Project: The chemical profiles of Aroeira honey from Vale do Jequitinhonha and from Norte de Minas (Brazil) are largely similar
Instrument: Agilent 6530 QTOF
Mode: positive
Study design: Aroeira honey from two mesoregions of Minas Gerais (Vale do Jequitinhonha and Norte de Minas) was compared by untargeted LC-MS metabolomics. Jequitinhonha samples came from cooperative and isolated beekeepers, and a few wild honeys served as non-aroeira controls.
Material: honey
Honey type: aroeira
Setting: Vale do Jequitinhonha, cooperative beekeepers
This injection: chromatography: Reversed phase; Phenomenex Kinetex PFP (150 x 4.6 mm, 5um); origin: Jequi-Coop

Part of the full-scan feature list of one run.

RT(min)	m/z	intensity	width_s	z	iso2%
3.10	241.944	1.9e3	42	-	-
3.10	219.048	1.2e3	6	-	-
3.10	441.801	1.1e3	15	-	-
3.10	142.993	1.1e3	5	-	-
3.11	109.050	2.7e3	5	-	-
3.11	314.086	2.7e3	4	-	-
3.11	140.959	2.1e3	10	-	-
3.11	128.107	1.9e3	5	-	-
3.11	330.085	1.1e3	6	-	-
3.11	168.066	1.1e3	8	-	-
3.12	298.115	3.4e3	6	-	-
3.12	109.053	2.7e3	5	-	-
3.12	156.101	2.2e3	5	-	-
3.13	174.112	1.6e3	4	-	-
3.13	242.063	1.5e3	4	-	-
3.13	185.041	1.3e3	5	-	-
3.14	161.066	2.6e3	15	-	-
3.14	152.983	2.1e3	8	-	-
3.14	160.095	1.3e3	5	-	-
3.15	303.122	1.9e3	6	-	-
3.15	244.943	1.6e3	19	-	-
3.15	113.025	1.6e3	5	-	-
3.15	114.092	1.5e3	10	-	-
3.15	465.122	1.5e3	20	-	-
3.15	170.082	1.3e3	4	-	-
3.15	198.113	3.2e3	12	1	-
3.15	187.020	1.7e3	4	-	-
3.15	274.167	1.3e3	7	-	-
3.15	273.109	1.2e3	5	-	-
3.16	261.095	2.4e3	5	-	-
3.16	441.300	1.2e3	28	-	-
3.17	122.097	2.9e3	3	-	-
3.17	109.944	1.8e3	4	-	-
3.17	122.966	1.5e3	4	-	-
3.18	218.139	4.5e3	5	-	-
3.18	497.060	1.7e3	7	-	-
3.19	149.060	2.0e3	5	-	-
3.19	109.102	1.4e3	6	-	-
3.20	152.984	2.1e3	21	-	-
3.20	110.071	1.4e3	12	-	-
3.20	174.970	1.9e3	12	-	-
3.21	273.185	1.3e3	6	-	-
3.21	271.263	1.2e3	6	-	-
3.21	305.126	1.2e3	8	-	-
3.22	152.071	3.6e3	6	-	-
3.22	219.017	2.1e3	4	-	-
3.22	100.933	1.7e3	37	-	-
3.22	112.046	1.5e3	6	-	-
3.23	292.148	2.1e3	7	-	-
3.23	167.032	1.5e3	4	-	-
3.23	187.018	1.5e3	14	-	-
3.23	303.150	1.3e3	4	-	-
3.23	314.084	1.1e3	5	-	-
3.24	246.133	2.8e3	11	-	-
3.24	185.041	1.8e3	5	-	-
3.24	174.990	1.2e3	29	-	-
3.24	162.077	1.1e3	10	-	-
3.26	112.956	1.8e3	10	-	-
3.26	182.997	1.5e3	15	-	-
3.26	232.130	3.3e3	6	-	-
3.26	316.995	3.0e3	21	-	-
3.26	144.981	1.5e3	25	-	-
3.26	273.107	1.2e3	4	-	-
3.26	239.019	1.1e3	5	-	-
3.27	329.170	2.0e3	11	-	-
3.27	254.997	1.7e3	9	-	-
3.27	128.986	1.5e3	8	-	-
3.28	142.993	2.0e3	6	-	-
3.28	180.975	1.4e3	22	-	-
3.29	126.065	2.0e3	4	-	-
3.29	263.076	1.2e3	9	-	-
3.30	169.009	1.6e3	4	-	-
3.30	363.091	1.4e3	3	-	-
3.30	189.012	1.2e3	4	-	-
3.31	345.063	3.3e3	7	-	-
3.31	287.074	1.3e3	16	-	-
3.31	223.063	1.2e3	9	-	-
3.31	261.096	3.7e3	6	-	-
3.31	259.081	3.7e3	4	-	-
3.31	280.107	1.4e3	3	-	-
3.32	261.095	5.0e3	5	-	-
3.33	259.079	4.8e3	5	-	-
3.33	142.087	1.9e3	5	-	-
3.34	167.031	1.8e3	12	-	-
3.34	230.106	1.2e3	4	-	-
3.34	184.097	1.2e3	3	-	-
3.35	217.068	4.9e3	3	-	-
3.35	149.059	1.5e3	8	-	-
3.35	252.954	1.3e3	5	-	-
3.35	353.303	1.2e3	12	-	-
3.36	122.097	3.0e3	3	-	-
3.36	109.944	2.2e3	3	-	-
3.36	332.136	1.3e3	3	-	-
3.37	130.086	3.1e3	4	-	-
3.37	424.181	3.0e3	4	-	-
3.37	140.107	2.9e3	3	-	-
3.37	123.046	1.8e3	4	-	-
3.37	160.133	1.7e3	3	-	-
3.37	111.044	1.6e3	12	-	-
3.37	288.107	1.3e3	6	-	-
3.37	122.058	1.1e3	11	-	-
3.37	380.194	1.1e3	4	-	-
3.37	331.099	4.2e3	3	-	-
3.37	360.166	3.8e3	3	-	-
3.37	437.126	3.7e3	4	-	-
3.37	342.154	3.4e3	2	-	-
3.37	182.082	3.1e3	3	-	-
3.37	282.120	3.0e3	2	-	-
3.37	398.202	2.9e3	4	-	-
3.37	186.114	2.9e3	3	-	-
3.37	436.193	2.7e3	3	-	-
3.37	465.119	2.5e3	4	-	-
3.37	333.117	2.3e3	3	-	-
3.37	130.123	2.0e3	2	-	-
3.37	114.092	1.8e3	3	-	-
3.37	318.152	1.7e3	7	-	-
3.37	377.108	1.7e3	2	-	-
3.37	200.128	1.6e3	4	-	-
3.37	317.121	1.4e3	3	-	-
3.37	348.165	1.3e3	3	-	-
3.37	393.099	1.2e3	7	-	-
3.37	319.153	1.2e3	2	-	-
3.37	334.151	1.1e3	2	-	-
3.37	288.142	1.1e3	5	-	-
3.37	135.046	1.1e3	5	-	-
3.38	491.138	4.3e3	3	-	-
3.38	290.162	4.1e3	2	-	-
3.38	437.129	3.8e3	3	-	-
3.38	296.077	3.7e3	3	-	-
3.38	361.111	3.7e3	4	1	-
3.38	256.155	3.7e3	5	-	-
3.38	158.117	3.5e3	3	-	-
3.38	114.056	2.9e3	3	-	-
3.38	276.091	2.7e3	4	-	-
3.38	476.137	2.3e3	3	-	-
3.38	405.129	2.2e3	3	-	-
3.38	509.149	2.2e3	3	-	-
3.38	142.050	2.1e3	4	-	-
3.38	180.066	2.1e3	3	-	-
3.38	154.051	2.1e3	2	-	-
3.38	330.156	2.0e3	5	-	-
3.38	333.113	1.9e3	5	-	-
3.38	107.050	1.9e3	3	-	-
3.38	304.101	1.7e3	5	-	-
3.38	421.128	1.6e3	2	-	-
3.38	358.149	1.6e3	3	-	-
3.38	286.092	1.6e3	7	-	-
3.38	336.069	1.5e3	3	-	-
3.38	164.073	1.5e3	2	-	-
3.38	152.902	1.5e3	5	-	-
3.38	240.019	1.4e3	4	-	-
3.38	210.076	1.4e3	6	-	-
3.38	472.140	1.3e3	2	-	-
3.38	308.116	1.1e3	4	-	-
3.38	331.154	1.1e3	4	-	-
3.39	231.085	3.3e3	4	-	-
3.39	398.156	3.0e3	3	-	-
3.39	315.155	1.9e3	7	-	-
3.39	510.110	1.6e3	3	-	-
3.39	159.069	1.3e3	3	-	-
3.40	313.136	1.3e3	2	-	-
3.40	168.953	1.1e3	13	-	-
3.41	174.992	1.1e3	20	-	-
3.42	152.071	2.6e3	8	-	-
3.42	234.148	1.4e3	12	-	-
3.42	102.128	1.5e3	6	-	-
3.42	100.957	1.3e3	6	-	-
3.43	141.006	1.2e3	17	-	-
3.44	279.160	1.7e3	26	-	-
3.44	250.086	1.2e3	9	-	-
3.44	146.081	1.2e3	5	-	-
3.44	143.035	1.1e3	5	-	-
3.45	167.035	1.5e3	7	-	-
3.46	134.061	2.7e3	6	-	-
3.46	142.907	1.5e3	18	-	-
3.47	180.975	1.2e3	21	-	-
3.48	100.935	1.3e3	6	-	-
3.49	122.965	2.1e3	23	-	-
3.49	125.927	1.3e3	3	-	-
3.50	316.995	2.0e3	46	-	-
3.50	109.944	1.7e3	4	-	-
3.50	298.114	1.1e3	9	-	-
3.51	138.964	2.2e3	29	-	-
3.51	140.958	1.7e3	19	-	-
3.51	140.988	1.4e3	4	-	-
3.51	127.073	1.2e3	9	-	-
3.53	106.065	5.2e3	8	-	-
3.53	142.948	1.1e3	13	-	-
3.53	244.942	1.7e3	17	-	-
3.54	273.185	1.2e3	14	-	-
3.54	392.289	1.1e3	28	-	-
3.55	149.061	1.6e3	7	-	-
3.55	167.032	1.4e3	6	-	-
3.58	144.103	1.3e3	14	-	-
3.58	137.964	1.2e3	26	-	-
3.58	382.145	1.1e3	8	-	-
3.59	110.070	1.9e3	11	-	-
3.59	441.298	1.3e3	20	-	-
3.59	245.062	1.2e3	4	-	-
3.59	497.058	1.1e3	2	-	-
